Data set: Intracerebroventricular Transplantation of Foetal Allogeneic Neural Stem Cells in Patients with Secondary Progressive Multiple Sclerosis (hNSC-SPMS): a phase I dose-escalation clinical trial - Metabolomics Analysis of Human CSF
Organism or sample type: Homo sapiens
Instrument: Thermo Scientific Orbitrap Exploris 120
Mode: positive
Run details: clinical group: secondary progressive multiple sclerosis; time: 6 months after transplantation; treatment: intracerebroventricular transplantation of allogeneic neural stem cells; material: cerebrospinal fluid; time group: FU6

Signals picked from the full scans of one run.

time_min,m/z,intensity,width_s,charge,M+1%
1.99,305.136,7.3e4,5,-,-
1.99,255.120,4.3e5,1,-,-
1.99,198.185,2.0e5,1,-,-
1.99,142.123,1.7e5,1,-,-
1.99,310.199,1.0e5,1,-,-
1.99,561.128,9.7e4,18,-,-
1.99,181.159,9.3e4,1,-,-
1.99,179.106,8.0e4,3,-,-
1.99,309.204,6.7e4,5,-,-
1.99,155.994,6.1e4,4,-,-
1.99,111.969,5.9e4,10,-,-
2.00,280.188,7.8e5,1,-,-
2.00,161.096,4.5e5,1,-,-
2.00,258.206,4.2e5,1,-,-
2.00,183.138,4.1e5,2,-,-
2.00,238.120,2.7e5,1,-,-
2.00,295.152,1.9e5,2,-,-
2.00,201.149,1.7e5,2,-,-
2.00,240.157,1.2e5,1,-,-
2.00,99.081,1.0e5,2,-,-
2.00,147.117,9.6e4,1,-,-
2.00,323.146,7.3e4,8,-,-
2.00,279.232,5.0e4,16,-,-
2.00,151.123,3.8e5,1,-,-
2.00,389.251,3.6e5,1,-,-
2.00,186.131,3.1e5,9,-,-
2.00,165.127,2.0e5,2,-,-
2.00,369.264,1.8e5,1,-,-
2.00,229.216,1.5e5,1,-,-
2.00,250.619,9.1e4,1,-,-
2.00,241.180,6.8e4,8,-,-
2.00,544.346,5.8e4,1,-,-
2.01,130.522,1.4e5,14,-,-
2.01,288.253,1.4e5,1,-,-
2.01,203.085,9.0e4,2,-,-
2.01,230.106,8.4e4,2,-,-
2.01,294.243,5.7e4,1,-,-
2.01,116.524,5.2e4,10,-,-
2.01,351.178,4.9e4,8,-,-
2.01,387.274,9.0e5,2,1,24
2.01,212.165,7.8e5,1,-,-
2.01,361.080,3.4e5,1,-,-
2.01,288.290,2.3e5,2,1,14
2.01,422.311,2.1e5,1,1,28
2.01,105.954,8.8e4,13,-,-
2.01,365.193,7.3e4,15,-,-
2.01,352.246,6.7e4,6,-,-
2.01,220.206,6.5e4,1,-,-
2.01,595.223,6.0e4,8,-,-
2.02,171.149,7.3e5,1,-,-
2.02,287.183,7.0e4,2,-,-
2.02,243.158,6.6e4,6,-,-
2.02,255.159,5.4e4,5,-,-
2.02,275.125,5.2e4,4,-,-
2.02,221.115,4.6e5,2,1,12
2.02,181.122,1.5e5,2,-,-
2.02,278.173,1.4e5,2,-,-
2.02,90.008,1.3e5,6,-,-
2.02,297.167,9.9e4,3,-,-
2.02,261.110,8.1e4,2,-,-
2.02,346.199,8.1e4,3,-,-
2.02,491.051,6.2e4,2,-,-
2.02,433.799,5.0e4,4,-,-
2.02,293.196,5.1e5,1,-,-
2.02,145.076,3.9e5,1,-,-
2.02,119.014,1.4e5,15,-,-
2.02,555.176,1.2e5,17,-,-
2.02,310.222,1.2e5,1,-,-
2.02,286.274,1.2e5,2,-,-
2.02,137.107,9.5e4,1,-,-
2.02,256.191,5.9e4,5,-,-
2.03,263.125,4.3e5,2,-,-
2.03,246.146,1.4e5,2,-,-
2.03,241.144,1.4e5,2,-,-
2.03,364.210,7.4e4,8,-,-
2.03,311.147,5.6e4,6,-,-
2.03,286.201,5.5e4,2,-,-
2.03,224.165,5.3e4,2,-,-
2.03,269.138,5.2e4,2,-,-
2.03,230.248,4.1e5,1,-,-
2.03,199.130,3.4e5,1,-,-
2.03,453.188,8.5e4,2,-,-
2.03,355.132,7.1e4,1,-,-
2.04,306.204,3.1e5,1,-,-
2.04,181.086,1.5e5,1,-,-
2.04,271.151,9.1e4,2,-,-
2.04,266.211,8.3e4,1,-,-
2.04,284.222,8.2e4,1,-,-
2.04,258.170,7.9e4,2,-,-
2.04,279.039,5.4e5,1,-,-
2.04,227.201,2.5e5,1,-,-
2.04,191.128,1.4e5,1,-,-
2.04,267.193,1.3e5,2,-,-
2.04,101.060,9.9e4,2,-,-
2.04,324.215,9.1e4,2,-,-
2.04,321.167,8.7e4,5,-,-
2.04,327.142,7.7e4,3,-,-
2.05,230.211,8.8e5,1,-,-
2.05,252.193,5.4e5,1,-,-
2.05,415.052,4.8e5,2,1,23
2.05,543.100,2.5e5,8,1,50
2.05,357.049,2.3e5,2,1,22
2.05,237.146,1.3e5,2,-,-
2.05,234.146,1.2e5,1,-,-
2.05,270.206,7.3e4,5,-,-
2.05,343.296,3.4e5,1,-,-
2.05,336.251,2.5e5,2,1,18
2.05,258.206,2.1e5,1,-,-
2.05,311.183,1.8e5,1,-,-
2.05,233.115,1.7e5,2,-,-
2.05,215.164,1.5e5,2,-,-
2.05,338.267,1.1e5,2,-,-
2.05,240.196,1.0e5,2,-,-
2.05,397.834,8.6e4,5,-,-
2.05,556.173,7.7e4,16,-,-
2.05,351.214,7.4e4,8,-,-
2.05,384.827,6.9e4,9,-,-
2.05,271.190,6.7e4,1,-,-
2.05,193.122,5.0e4,3,-,-
2.05,109.524,4.9e4,12,-,-
2.06,776.233,9.1e5,7,1,64
2.06,209.154,5.7e5,1,-,-
2.06,538.145,5.4e5,6,1,43
2.06,286.958,4.8e5,1,-,-
2.06,284.961,4.8e5,1,-,-
2.06,313.162,4.6e5,1,-,-
2.06,521.118,3.3e5,7,1,38
2.06,554.176,2.9e5,17,-,-
2.06,629.196,2.4e5,11,1,64
2.06,197.154,2.1e5,2,-,-
2.06,179.143,1.9e5,2,-,-
2.06,296.258,1.8e5,2,-,-
2.06,447.293,1.7e5,1,-,-
2.06,251.161,1.2e5,4,-,-
2.06,442.338,9.9e4,1,-,-
2.06,161.132,9.7e4,1,-,-
2.06,252.136,7.6e4,1,-,-
2.06,254.173,5.6e4,2,-,-
2.06,130.533,2.1e5,12,-,-
2.06,443.199,1.6e5,2,-,-
2.06,397.325,8.4e4,9,-,-
2.06,234.222,8.1e4,1,-,-
2.06,426.194,7.1e4,1,-,-
2.06,311.220,6.4e4,6,-,-
2.06,536.166,5.9e4,10,-,-
2.06,335.183,5.0e4,11,-,-
2.07,226.180,5.7e5,1,-,-
2.07,375.212,5.0e5,2,1,19
2.07,406.338,1.9e5,6,-,-
2.07,125.096,1.3e5,1,-,-
2.07,255.157,1.2e5,1,-,-
2.07,407.848,1.1e5,7,-,-
2.07,234.114,1.0e5,1,-,-
2.07,545.097,7.6e4,8,-,-
2.07,433.171,7.0e4,1,-,-
2.07,391.333,6.1e4,6,-,-
2.07,400.338,5.8e4,2,-,-
2.07,313.237,9.0e5,1,1,21
2.07,277.128,8.6e5,1,-,-
2.07,307.236,4.9e5,1,-,-
2.07,302.305,4.0e5,1,-,-
2.07,387.274,3.4e5,2,1,21
2.07,213.600,3.2e5,2,-,-
2.07,228.269,2.6e5,2,-,-
2.07,195.138,1.8e5,3,-,-
2.07,318.300,1.4e5,1,-,-
2.07,411.189,1.1e5,1,-,-
2.07,230.175,1.1e5,2,-,-
2.07,511.187,1.0e5,1,-,-
2.07,385.167,9.1e4,1,-,-
2.07,185.117,9.1e4,2,-,-
2.07,209.117,7.7e4,2,-,-
2.07,703.575,6.3e4,12,-,-
2.07,436.267,6.1e4,11,-,-
2.07,925.271,5.8e4,6,1,88
2.07,355.278,5.3e4,7,-,-
2.07,206.513,4.9e5,1,-,-
2.07,361.036,3.9e5,1,-,-
2.07,426.218,3.3e5,22,-,-
2.07,258.279,3.0e5,1,-,-
2.07,407.042,1.7e5,1,-,-
2.07,340.053,1.5e5,1,-,-
2.07,277.141,1.2e5,7,-,-
2.07,316.285,8.3e4,2,-,-
2.07,329.316,7.8e4,1,-,-
2.07,460.961,6.1e4,2,-,-
2.07,412.018,5.4e4,1,-,-
2.07,451.230,5.4e4,2,-,-
2.07,143.107,5.1e4,4,-,-
2.08,291.088,4.3e5,1,-,-
2.08,391.284,3.2e5,7,1,27
2.08,201.077,2.6e5,1,-,-
2.08,189.040,2.1e5,1,-,-
2.08,256.300,1.6e5,1,-,-
2.08,177.532,1.4e5,1,-,-
2.08,341.051,1.2e5,2,-,-
2.08,741.196,1.2e5,12,1,67
2.08,322.078,9.5e4,2,-,-
2.08,260.162,9.4e4,1,-,-
2.08,406.840,9.4e4,6,-,-
